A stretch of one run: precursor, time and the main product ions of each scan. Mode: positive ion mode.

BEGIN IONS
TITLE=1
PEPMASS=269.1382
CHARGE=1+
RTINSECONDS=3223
54.9161 376
55.9741 125
56.9300 281
70.9481 110
80.8950 44
82.0701 60
88.0830 97
95.0741 79
99.0940 999
99.9940 541
103.1301 41
125.1080 60
154.0351 89
158.0600 176
167.8970 47
196.0951 68
200.0580 60
214.1250 46
224.2580 40
227.9991 70
242.2031 75
END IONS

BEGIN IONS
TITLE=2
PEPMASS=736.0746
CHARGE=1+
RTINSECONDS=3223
73.9920 132
88.0931 165
102.1030 999
383.7510 71
425.6811 70
441.4971 42
467.9471 73
482.7721 63
510.0421 124
535.0980 41
551.9901 271
583.9750 92
618.6570 42
620.8851 49
657.8910 46
END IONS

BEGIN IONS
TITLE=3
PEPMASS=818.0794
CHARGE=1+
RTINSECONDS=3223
145.0570 47
183.9840 261
355.6610 90
356.9641 278
358.8921 47
379.3470 106
384.0880 48
384.6650 247
400.7790 127
426.8541 245
441.7210 88
442.9051 285
456.8911 94
466.8841 46
468.7600 271
480.0020 85
495.6880 118
496.5310 65
500.0580 57
511.0571 367
514.1900 47
522.1170 67
524.8730 70
525.8550 93
526.8351 217
536.3220 62
537.0830 48
552.9520 999
557.6510 79
558.0460 101
585.0020 307
719.0720 47
757.9921 109
758.4830 79
759.5560 61
776.0470 51
END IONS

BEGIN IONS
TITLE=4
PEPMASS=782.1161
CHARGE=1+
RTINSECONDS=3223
184.1521 999
185.0660 56
554.9561 111
587.0920 60
END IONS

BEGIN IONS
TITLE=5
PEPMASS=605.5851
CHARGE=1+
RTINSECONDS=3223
66.9861 110
68.9070 167
71.0651 176
73.0261 59
84.9290 146
94.0270 55
95.0671 182
121.0901 62
123.1230 60
135.0620 55
137.1341 50
265.1280 81
299.2851 766
300.0211 67
346.3221 999
386.9030 91
388.0240 77
402.7750 54
414.9630 67
429.7290 84
430.7530 75
431.7580 73
444.2740 71
444.8440 54
456.8331 67
457.8451 178
471.8770 53
472.5691 145
499.8271 100
515.0270 69
569.3360 50
570.6240 467
571.2170 97
583.2870 100
585.3491 72
587.7420 89
END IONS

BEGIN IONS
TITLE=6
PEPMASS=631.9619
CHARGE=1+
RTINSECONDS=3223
201.8931 125
264.1460 117
280.3510 108
353.6960 253
354.0080 110
356.0190 101
356.8421 162
357.9090 469
371.9711 161
372.6860 350
381.9340 412
385.4581 133
395.8130 133
396.7210 116
397.2591 232
398.7930 352
399.8920 445
407.1240 115
409.8990 100
414.7480 347
415.1920 100
423.7580 332
424.1340 173
437.8580 288
438.7060 208
442.0110 179
457.0561 182
465.8130 532
482.0960 105
483.4911 109
494.8470 177
508.0050 385
522.7680 165
525.9011 194
549.9650 999
622.6330 190
END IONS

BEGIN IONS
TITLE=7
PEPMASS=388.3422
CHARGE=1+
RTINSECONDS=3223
56.9580 130
74.0781 41
90.9870 57
101.0740 297
111.0940 756
129.1221 999
147.0211 702
149.9641 46
167.0080 41
223.9641 43
225.9300 64
226.8421 128
227.9280 40
241.1520 64
242.0621 49
284.9710 236
355.0150 198
370.3000 59
END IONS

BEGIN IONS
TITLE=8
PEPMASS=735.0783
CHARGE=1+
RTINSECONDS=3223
73.9530 239
88.1240 479
184.0540 106
356.9930 83
357.4240 110
381.8760 112
382.6660 139
383.2430 114
409.8860 113
424.4850 139
424.9061 259
426.5170 91
427.0200 124
466.9011 193
481.8010 87
482.8981 109
508.9330 490
512.5601 96
523.2060 139
523.9720 369
524.3930 99
526.9480 143
536.9620 285
538.1290 155
539.7621 154
543.6960 118
544.8810 93
550.9800 999
579.4830 123
582.9351 478
614.7510 84
617.9980 80
619.9531 144
623.3771 84
626.9710 99
656.8520 328
END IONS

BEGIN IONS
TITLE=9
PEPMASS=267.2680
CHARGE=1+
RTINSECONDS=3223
54.9741 105
56.9600 999
68.9360 236
70.9400 239
80.9320 114
83.0720 225
84.9800 47
92.8950 57
95.0680 266
98.9860 262
100.9410 104
105.0220 45
109.0180 203
111.0520 92
121.1640 112
123.1570 180
127.0381 95
133.0430 84
135.0320 58
137.1120 175
147.0550 117
149.0590 296
151.0230 117
153.0820 66
161.0411 125
165.0720 157
169.1761 57
172.9961 74
175.1931 61
179.1541 64
193.1340 71
207.0560 104
211.2191 136
221.1701 88
225.0331 48
249.1840 207
END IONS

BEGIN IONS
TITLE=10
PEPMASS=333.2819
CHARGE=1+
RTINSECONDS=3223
57.0091 416
80.9370 222
83.0770 110
95.1280 534
97.0050 549
98.9860 344
101.0031 98
105.0130 127
119.0581 442
121.0490 156
123.1230 125
133.0850 541
134.8480 242
149.0241 979
150.0770 420
151.0261 236
163.0450 202
174.9460 127
176.9911 139
184.9620 111
191.9890 142
197.0570 999
223.8281 127
230.9710 149
233.0901 103
255.0550 137
256.9530 93
273.0791 122
290.9271 162
291.2550 226
297.0050 321
301.2250 127
305.3491 119
315.2640 310
316.2120 143
318.0211 215
END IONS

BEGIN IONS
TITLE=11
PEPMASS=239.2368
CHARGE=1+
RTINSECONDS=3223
54.9130 42
56.9100 257
58.9540 106
60.0621 68
67.0190 46
68.9570 95
71.0370 76
73.0350 390
81.0511 123
83.0301 62
87.0990 68
89.0590 377
91.0140 630
93.1120 48
95.1210 221
97.0820 79
105.0860 343
109.1250 150
119.1191 46
121.1210 91
123.0500 76
125.0080 40
133.1150 129
137.0530 63
146.1081 73
149.1561 61
151.0871 45
155.0220 80
160.9380 40
163.0060 153
164.9070 59
183.1190 69
197.0850 45
221.0980 999
END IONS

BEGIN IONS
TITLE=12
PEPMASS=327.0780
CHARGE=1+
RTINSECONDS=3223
70.9690 57
73.0241 84
90.0920 45
91.0231 111
99.0090 116
221.0660 730
224.9620 267
233.9220 46
239.0780 999
END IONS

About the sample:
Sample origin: Homo sapiens
Instrument: Orbitrap Eclipse
Preparation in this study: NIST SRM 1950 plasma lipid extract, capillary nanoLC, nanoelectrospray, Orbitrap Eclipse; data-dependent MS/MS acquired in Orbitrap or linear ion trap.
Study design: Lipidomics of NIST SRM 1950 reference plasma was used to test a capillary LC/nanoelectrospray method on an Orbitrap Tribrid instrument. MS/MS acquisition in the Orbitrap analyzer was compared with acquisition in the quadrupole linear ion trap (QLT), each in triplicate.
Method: MS/MS in quadrupole linear ion trap
Material: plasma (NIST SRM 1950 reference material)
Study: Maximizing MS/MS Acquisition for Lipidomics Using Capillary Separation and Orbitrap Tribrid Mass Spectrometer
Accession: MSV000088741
